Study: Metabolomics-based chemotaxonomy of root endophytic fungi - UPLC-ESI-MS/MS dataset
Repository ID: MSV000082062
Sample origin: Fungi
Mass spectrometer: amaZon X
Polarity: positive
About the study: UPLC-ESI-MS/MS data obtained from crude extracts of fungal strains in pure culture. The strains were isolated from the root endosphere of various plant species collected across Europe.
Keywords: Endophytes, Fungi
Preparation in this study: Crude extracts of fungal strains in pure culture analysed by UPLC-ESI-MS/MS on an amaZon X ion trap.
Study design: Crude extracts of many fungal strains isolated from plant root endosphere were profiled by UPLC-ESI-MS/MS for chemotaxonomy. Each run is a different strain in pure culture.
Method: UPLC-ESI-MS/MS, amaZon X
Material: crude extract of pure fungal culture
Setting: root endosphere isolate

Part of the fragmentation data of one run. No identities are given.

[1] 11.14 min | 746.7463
Ion m/z|int
220.170|5
264.995|4
271.128|5
308.939|5
315.036|12
353.077|5
547.200|12
641.399|9
700.368|6
725.400|5
726.425|6
727.423|14
728.434|9
729.408|100
730.455|24

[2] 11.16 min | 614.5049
Ion m/z|int
282.958|11
324.012|11
331.967|37
332.981|57
333.980|39
339.160|12
357.099|21
415.010|57
417.078|16
450.982|10
452.078|11
474.165|14
482.186|20
499.249|13
500.303|64
501.251|40
502.206|12
503.105|11
508.485|12
533.236|11
544.073|11
547.092|14
551.127|13
554.204|30
556.138|19
566.241|12
567.123|11
577.220|13
578.353|41
594.245|49
594.527|11
595.334|29
596.412|60
597.310|100
598.247|22
598.384|11

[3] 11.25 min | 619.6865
Ion m/z|int
499.223|100
500.220|24
539.218|12

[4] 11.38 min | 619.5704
Ion m/z|int
237.948|9
238.967|8
307.036|5
321.978|14
331.964|5
341.008|8
348.903|6
377.064|5
404.058|30
405.046|8
445.026|5
451.082|5
499.225|100
500.202|20
505.234|11
506.213|6
507.100|6
517.168|6
526.165|5
532.278|5
536.117|11
537.122|10
539.242|12
557.177|6
558.213|14
561.130|6
574.089|6
574.277|6
575.313|6
584.380|6
587.368|9
599.209|18
600.336|19
601.199|17
602.249|11
602.477|7

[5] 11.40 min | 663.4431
Ion m/z|int
235.012|4
295.009|4
368.073|6
405.989|4
453.053|4
476.237|5
543.292|100
544.280|31
545.356|6
551.191|16
559.237|6
579.174|7
580.041|4
583.279|5
602.481|4
605.319|4
607.242|11
607.439|4
616.275|4
617.329|4
628.280|5
629.244|4
631.373|8
643.304|17
644.264|5
645.284|13
646.308|8

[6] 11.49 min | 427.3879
Ion m/z|int
145.084|6
185.065|8
197.901|4
199.061|7
208.974|4
222.991|4
228.022|5
246.990|5
267.062|15
281.007|9
283.073|4
283.971|7
285.029|20
286.079|5
286.928|6
293.090|4
296.974|8
301.138|11
325.062|5
339.102|6
371.088|5
373.157|8
381.031|11
381.226|6
382.073|6
389.202|5
391.133|21
407.095|6
408.102|14
409.122|100
410.223|40

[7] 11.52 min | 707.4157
Ion m/z|int
277.022|17
334.919|17
395.052|23
414.118|18
420.027|24
433.086|18
440.835|21
482.090|16
507.045|24
543.298|18
587.239|85
587.373|27
588.364|43
589.456|18
593.216|24
594.224|15
595.258|46
607.299|21
622.336|17
623.154|17
624.237|16
625.014|21
639.292|21
641.383|16
646.480|21
653.409|19
663.327|20
669.045|16
673.786|16
687.277|41
687.492|20
688.334|81
689.379|100
690.215|17
691.362|18
705.550|35

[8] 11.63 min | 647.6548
Ion m/z|int
277.037|25
281.001|25
297.069|20
339.935|46
348.948|29
351.043|20
385.902|21
407.120|29
408.138|24
422.064|22
441.055|26
451.050|18
485.253|18
516.082|33
534.144|36
539.058|27
565.054|100
578.126|24
579.161|35
580.308|19
585.225|62
586.214|32
588.188|20
600.156|23
602.255|31
603.279|46
609.277|27
611.230|40
613.375|34
616.376|31
627.315|95
628.083|33
628.348|51
629.313|84
630.288|62
645.408|59

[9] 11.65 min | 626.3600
Ion m/z|int
206.909|8
222.053|8
281.173|12
301.023|10
351.083|13
366.947|9
368.051|7
371.048|7
393.878|7
453.046|7
469.176|8
481.113|8
495.124|7
513.246|8
515.225|13
541.948|32
543.031|49
543.970|22
545.019|26
548.349|7
554.245|10
559.301|7
564.302|7
572.294|6
579.209|8
580.261|9
581.213|9
589.169|21
590.175|23
590.392|10
606.327|39
606.509|6
607.294|100
608.197|45
608.480|14
609.289|14

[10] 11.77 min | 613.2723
Ion m/z|int
301.022|4
306.979|7
397.005|5
398.007|7
411.029|6
411.987|8
463.136|13
499.149|5
500.246|7
530.276|6
531.085|100
532.083|62
532.972|6
533.220|6
593.721|5
594.277|8

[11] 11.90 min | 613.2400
Ion m/z|int
221.022|18
279.007|11
283.120|14
285.090|27
308.980|11
314.992|13
329.082|34
333.077|9
369.114|12
371.023|33
372.056|13
415.039|13
457.121|9
481.145|11
482.304|11
499.214|37
500.275|38
501.206|16
523.016|18
523.325|21
531.085|15
532.112|20
533.077|10
544.150|10
553.289|9
566.453|11
567.320|100
568.265|34
577.330|9
577.513|10
582.370|14
593.339|43
594.220|21
594.897|8
595.386|32
596.429|15

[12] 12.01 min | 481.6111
Ion m/z|int
239.006|7
355.079|23
356.078|5
357.034|90
435.138|100
436.204|20
461.139|5
463.185|5

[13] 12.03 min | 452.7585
Ion m/z|int
172.126|8
184.152|6
310.214|10
312.205|100
313.240|20

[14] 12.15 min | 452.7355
Ion m/z|int
172.140|11
184.089|8
310.186|12
312.226|100
313.230|28

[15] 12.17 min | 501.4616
Ion m/z|int
336.961|49
337.964|13
369.124|7
416.977|11
418.941|100
419.758|7
419.996|13
481.107|7
482.110|5
483.125|9

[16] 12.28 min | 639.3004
Ion m/z|int
202.919|99
326.933|12
340.086|11
354.906|7
355.858|54
356.849|44
365.133|13
399.870|8
435.116|9
492.252|7
509.169|24
519.312|8
525.171|24
526.158|19
554.974|100
556.073|24
557.026|70
557.914|24
561.261|7
571.180|7
573.941|11
577.318|7
579.262|8
581.359|14
591.347|10
592.136|12
593.120|13
594.249|8
596.491|8
601.179|9
601.625|12
612.255|7
619.309|26
620.322|18
621.282|17
622.431|14

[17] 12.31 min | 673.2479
Ion m/z|int
363.928|26
377.059|22
390.963|24
398.158|22
402.116|35
414.273|25
415.046|23
459.138|26
460.054|25
474.135|27
546.172|26
557.199|26
559.285|100
560.181|36
561.280|81
588.940|28
589.364|49
590.149|24
591.072|52
603.469|35
610.895|34
625.097|38
626.149|22
627.299|38
633.392|26
635.285|22
637.384|26
642.298|24
654.262|42
654.485|23
655.260|62
655.508|24
656.068|28
656.396|60
670.971|25
671.443|22

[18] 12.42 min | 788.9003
Ion m/z|int
256.803|41
257.089|31
283.148|38
301.102|47
379.086|41
391.022|46
398.206|42
400.962|42
425.101|36
451.227|38
481.053|36
485.123|45
487.143|49
489.273|60
501.161|42
503.147|40
507.292|34
540.147|46
542.054|58
603.341|32
604.143|38
659.474|35
662.273|42
674.413|37
675.284|38
679.117|45
685.053|34
686.355|53
713.488|92
715.431|100
722.459|41
768.383|57
769.542|88
770.449|82
771.315|56
771.612|34

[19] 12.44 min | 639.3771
Ion m/z|int
202.887|33
330.869|24
341.081|22
355.024|23
356.974|26
369.081|23
391.036|18
408.921|20
418.990|19
425.009|20
447.177|46
451.102|24
460.209|23
463.166|31
466.321|25
473.234|22
496.063|32
517.159|19
522.998|21
525.278|24
527.269|26
552.881|19
553.123|30
555.018|37
556.097|27
563.260|26
567.344|29
575.161|19
579.258|44
593.270|19
619.301|100
620.428|75
621.146|44
621.371|43
622.268|41
636.796|20

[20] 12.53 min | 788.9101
Ion m/z|int
425.015|70
462.989|50
466.087|49
495.194|50
507.160|100
515.137|77
529.298|60
577.407|52
601.390|51
613.384|53
615.450|58
641.484|61
642.478|56
647.406|57
657.344|64
671.300|86
673.482|54
674.241|71
674.486|48
676.458|48
677.327|84
698.428|55
719.220|74
729.414|52
740.235|61
742.386|65
743.204|54
743.471|68
756.335|48
757.531|55
768.481|67
769.350|96
769.615|74
770.307|66
771.469|80
783.618|53

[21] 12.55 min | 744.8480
Ion m/z|int
339.057|27
460.082|24
463.069|37
487.228|32
489.010|29
489.224|42
597.464|38
601.540|86
602.490|26
613.309|25
628.319|29
631.361|68
632.250|56
633.383|54
652.370|28
655.379|25
661.231|61
662.297|33
664.442|36
667.458|33
677.297|37
682.374|32
686.269|30
699.364|56
702.212|32
706.401|28
707.462|37
710.339|38
711.288|35
724.392|36
724.923|25
725.399|58
725.583|37
726.336|50
726.588|32
727.413|100

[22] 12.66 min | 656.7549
Ion m/z|int
183.897|12
189.028|18
220.916|25
222.938|13
248.985|15
257.126|29
258.048|18
284.988|12
300.319|13
301.017|33
301.950|12
319.084|13
339.026|13
360.084|12
367.063|11
375.158|23
399.068|13
415.017|11
471.114|35
524.304|9
544.116|10
571.002|11
572.068|71
573.028|100
574.029|22
574.904|9
575.081|11
583.143|9
587.427|24
596.209|15
597.023|11
611.607|14
619.387|31
622.351|12
638.516|11
639.114|11

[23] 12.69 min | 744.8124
Ion m/z|int
271.079|23
309.071|22
331.967|32
393.053|58
445.045|27
447.120|25
463.155|26
584.371|24
597.066|23
598.404|28
601.535|100
602.506|70
625.171|25
628.449|30
630.362|30
631.385|72
632.408|37
640.251|24
657.349|33
658.243|22
660.173|24
663.395|53
667.417|35
675.178|26
696.137|22
697.272|34
698.395|41
699.441|45
706.392|33
707.279|23
724.569|73
725.417|49
726.273|25
726.485|31
727.443|86
728.458|24

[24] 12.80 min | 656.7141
Ion m/z|int
262.951|15
294.948|19
303.078|10
312.917|10
321.033|10
323.962|14
333.000|12
343.119|13
361.433|9
375.011|17
393.115|17
423.128|16
457.265|9
465.129|23
494.266|10
509.107|11
543.256|22
569.257|100
570.243|29
571.005|25
572.039|73
573.056|87
574.005|25
575.085|37
583.365|10
588.289|11
594.302|13
609.216|12
619.409|12
621.343|11
624.131|11
636.371|26
637.153|15
637.447|19
638.385|39
639.272|18

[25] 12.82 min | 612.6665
Ion m/z|int
188.992|31
220.898|17
257.100|31
264.985|16
283.016|32
301.060|25
313.090|16
333.095|22
334.909|19
339.035|18
370.965|35
427.125|53
461.045|19
498.341|15
499.163|40
523.273|25
525.166|17
529.103|18
531.142|19
537.441|15
539.190|30
542.250|21
550.161|15
554.200|16
557.364|18
565.255|22
566.146|17
574.183|21
575.250|17
592.237|25
592.449|28
593.303|100
593.473|18
595.121|34
595.409|25
596.358|24

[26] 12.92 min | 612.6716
Ion m/z|int
255.115|36
282.876|21
283.185|35
284.988|19
322.133|16
330.032|24
333.056|20
343.166|17
371.110|21
377.133|19
378.033|18
396.898|18
437.129|17
466.221|19
468.116|17
478.245|23
499.146|89
523.233|24
529.105|32
529.322|15
531.219|16
538.273|16
539.165|16
544.236|18
552.310|19
564.470|21
565.316|33
566.332|39
578.375|17
592.009|16
592.346|29
592.591|20
593.292|100
594.191|35
595.370|52
596.301|16

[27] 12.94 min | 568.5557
Ion m/z|int
175.022|23
177.020|22
188.929|51
214.022|20
220.958|38
238.866|31
242.850|21
257.150|25
264.209|19
295.142|42
301.055|60
323.915|25
327.003|64
339.062|20
383.070|100
383.927|33
385.116|25
395.039|26
397.917|30
412.130|24
422.211|19
423.178|34
455.113|73
456.931|22
485.086|21
495.154|86
499.133|24
510.304|23
521.183|19
541.085|20
548.237|32
549.136|38
549.981|30
551.091|96
551.374|43
566.834|25

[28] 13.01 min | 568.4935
Ion m/z|int
341.197|59
342.177|15
359.097|5
387.094|100
388.068|55
389.094|11
415.000|6
507.048|8
521.123|5

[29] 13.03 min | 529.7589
Ion m/z|int
176.012|19
190.003|43
196.959|16
247.916|27
249.004|86
260.946|19
287.772|30
311.095|30
312.866|19
314.902|28
335.119|21
347.085|23
357.959|29
360.105|35
361.338|16
367.085|17
393.013|21
415.678|18
425.084|17
428.928|30
452.290|24
461.304|23
462.050|30
471.209|16
473.026|20
474.134|25
482.125|26
484.241|19
493.081|69
494.897|37
505.928|16
511.299|100
512.022|27
513.010|17
513.177|17
527.428|16

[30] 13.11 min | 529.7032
Ion m/z|int
166.022|24
216.924|49
244.923|37
251.001|34
260.829|27
272.957|21
291.102|22
306.709|24
311.959|38
313.115|27
329.959|24
331.898|26
360.304|100
360.955|44
363.303|28
366.058|24
371.108|27
372.947|47
384.990|24
416.105|51
419.010|49
441.057|23
446.024|23
447.155|57
452.209|26
460.047|34
470.178|30
482.366|40
483.121|25
484.149|31
497.057|27
508.843|23
509.212|21
510.122|22
510.941|25
513.206|33

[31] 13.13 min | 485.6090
Ion m/z|int
178.116|6
220.073|100
221.072|11
226.875|5
419.002|4
429.077|5
450.467|4
466.117|22
466.254|9
467.163|21
468.081|8

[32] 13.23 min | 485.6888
Ion m/z|int
220.078|100
221.123|12
450.424|5
466.197|10

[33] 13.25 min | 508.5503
Ion m/z|int
226.887|4
239.002|11
257.130|4
268.152|51
269.214|11
313.051|5
344.054|5
356.994|5
382.111|7
463.200|100
463.777|4
464.200|27
488.144|6

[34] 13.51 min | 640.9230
Ion m/z|int
182.959|6
226.806|7
243.096|8
260.097|5
283.127|100
284.117|21
285.085|6
299.108|14
301.009|6
339.071|5
345.052|5
356.035|6
370.920|5
382.678|6
407.116|6
407.945|7
447.116|6
467.126|5
498.025|7
553.154|6
557.259|9
573.273|6
575.304|5
576.312|7
577.292|77
578.386|24
593.244|5
596.279|8
597.409|6
603.361|5
604.451|6
620.477|12
621.089|11
621.419|19
623.350|20
638.601|8

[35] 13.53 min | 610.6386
Ion m/z|int
255.077|4
282.151|18
283.114|75
284.133|15
298.141|4
310.198|44
311.192|37
314.989|4
323.028|4
330.917|8
403.088|5
407.160|6
421.075|4
479.197|8
480.152|8
494.398|5
495.235|5
497.997|4
498.190|7
525.189|22
526.167|100
527.178|55
528.210|47
528.976|14
529.219|14
551.486|57
552.050|9
552.380|15
563.024|5
564.316|7
590.408|15
591.476|24
591.700|4
592.284|12
592.521|17
593.372|36

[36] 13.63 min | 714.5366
Ion m/z|int
322.965|100
323.973|17
392.988|33
394.046|10
436.018|5
708.432|6
708.902|5

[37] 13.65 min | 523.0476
Ion m/z|int
209.035|6
268.206|6
270.181|86
271.117|8
298.254|100
299.247|18
313.072|6
361.053|5
364.022|4
453.192|7
462.995|4
477.068|5
479.183|5
505.220|8

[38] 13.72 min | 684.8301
Ion m/z|int
221.011|10
239.053|8
283.157|52
284.190|8
285.096|26
308.837|10
311.119|100
312.176|21
315.005|10
328.954|22
352.836|7
372.133|8
403.969|9
407.057|8
418.010|8
436.998|10
443.022|8
471.091|17
493.116|8
581.366|8
614.235|24
615.285|9
617.200|9
619.210|10
637.048|11
647.447|15
648.666|7
664.570|10
665.236|7
665.596|7
666.332|8
666.592|53
666.787|30
667.492|35
667.737|10
682.542|16

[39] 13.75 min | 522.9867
Ion m/z|int
204.803|4
268.130|6
270.202|63
271.277|13
283.991|5
296.228|5
298.211|100
309.072|5
334.209|7
335.897|5
339.015|4
359.991|7
362.835|4
394.123|8
408.302|6
422.116|4
436.022|5
439.113|6
443.062|5
450.303|6
453.096|7
475.077|10
477.198|28
487.337|4
500.053|6

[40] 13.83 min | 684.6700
Ion m/z|int
227.098|100
228.099|7
283.038|8
283.214|5
284.354|6
297.126|20
311.159|46
312.102|7
313.249|5
325.117|5
329.009|10
354.055|5
355.066|13
375.084|5
386.329|5
390.955|5
410.183|7
421.307|9
429.054|8
436.959|6
450.128|6
456.276|10
480.178|5
498.258|8
597.255|13
611.273|8
614.286|6
638.232|10
646.509|8
648.339|6
649.452|14
665.463|5
666.177|6
666.637|71
667.514|29
682.662|5
